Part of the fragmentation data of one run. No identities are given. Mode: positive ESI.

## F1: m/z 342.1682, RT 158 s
97.0252,5
110.0725,41
112.9876,5
123.0068,6
123.0387,10
128.0728,5
156.0765,20
162.1068,6
181.0834,22
182.0561,38
182.0858,8
184.0600,100
192.0579,5
200.0231,5
208.0589,5
218.0385,9
236.0484,18
272.1256,24

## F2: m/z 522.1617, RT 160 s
84.0792,5
128.0006,5
146.0150,5
200.0263,54
203.0608,4
206.0386,4
218.0403,27
227.0387,4
236.0462,100
237.0527,12
254.0562,15
258.0629,6
303.0439,4
330.0926,4
333.0621,16
361.0925,9
364.1024,4
379.1041,4

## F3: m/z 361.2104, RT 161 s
112.0883,5
114.0558,4
115.0854,6
116.0708,9
158.0933,12
159.0757,7
160.0626,8
172.0266,4
175.1221,4
190.0033,4
198.0328,3
200.0238,3
201.0999,13
218.0387,4
219.1086,11
236.0485,3
291.1693,100
292.1691,6

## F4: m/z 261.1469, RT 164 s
82.0634,5
84.0793,100
85.0857,12
86.0954,5
91.0515,4
109.0648,8
109.0871,6
111.0596,5
116.0924,6
124.1237,5
126.0909,15
142.0867,6
153.0945,4
154.9957,5
160.9823,6
173.1026,6
186.9986,5
222.9021,5

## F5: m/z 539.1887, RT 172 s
135.0443,5
152.0726,30
153.0736,3
163.0752,2
178.0515,13
180.1035,14
196.0616,4
206.0507,2
224.0942,100
225.0986,10
226.0978,2
252.0898,7
269.1133,3
270.0993,6

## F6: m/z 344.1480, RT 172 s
109.0630,14
110.0717,100
136.0527,40
138.1039,38
139.1071,13
154.0636,10
156.0784,10
164.0800,6
182.0594,18
182.0938,75
183.0999,11
200.0725,10
210.0897,6
225.1181,7
228.1007,26
229.0393,14
254.0390,7
282.0628,7

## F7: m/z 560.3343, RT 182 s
80.9449,6
84.0454,11
110.0717,43
156.0771,86
188.9192,11
192.0291,7
205.0733,7
244.0338,7
326.0226,7
330.9818,7
354.9781,7
405.1675,7
478.2635,7
525.3047,8
544.3412,9
555.2711,7
558.3046,8
560.3343,100

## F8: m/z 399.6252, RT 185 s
84.9948,10
119.0491,13
136.0755,68
162.0571,16
164.0255,12
164.1085,22
165.0545,9
180.0679,13
208.0995,100
238.0397,19
248.0618,50
266.0771,26
267.0775,11
280.0592,11
284.0827,22
285.0916,10
328.0741,29
346.0859,14

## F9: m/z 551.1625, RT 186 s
125.0949,7
129.1030,5
145.9821,6
157.1115,7
175.1187,9
181.0980,12
232.0192,6
252.0255,82
253.0348,15
274.0517,7
285.1767,6
298.0694,100
299.0729,7
299.1226,41
323.2408,6
389.2473,6
433.1411,6
549.3630,61

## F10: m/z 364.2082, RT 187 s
81.9445,6
110.0702,60
111.0721,11
156.0788,100
157.0808,15
164.0177,7
177.1391,7
224.1626,7
226.1471,8
241.1532,6
248.0438,7
274.0052,8
277.0925,8
287.9896,8
289.0002,7
289.8810,6
295.0681,7
361.1429,7

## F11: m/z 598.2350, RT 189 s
181.0967,21
229.0223,4
231.0750,5
232.0604,3
247.0724,5
275.0650,42
276.0674,6
299.1239,100
300.1267,13
321.1064,58
322.1063,15
323.0792,2
323.1115,2

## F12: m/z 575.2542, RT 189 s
181.0970,23
182.0959,2
253.0818,4
299.1240,100
300.1271,18
301.1274,3

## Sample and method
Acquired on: maXis
Material: synthetic conjugated bile acid mixture (bile acids CA, CDCA, DCA, HDCA, UDCA, muricholic acids with amino acids)
Method: maXis Q-ToF LC-MS/MS
Run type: standard
Data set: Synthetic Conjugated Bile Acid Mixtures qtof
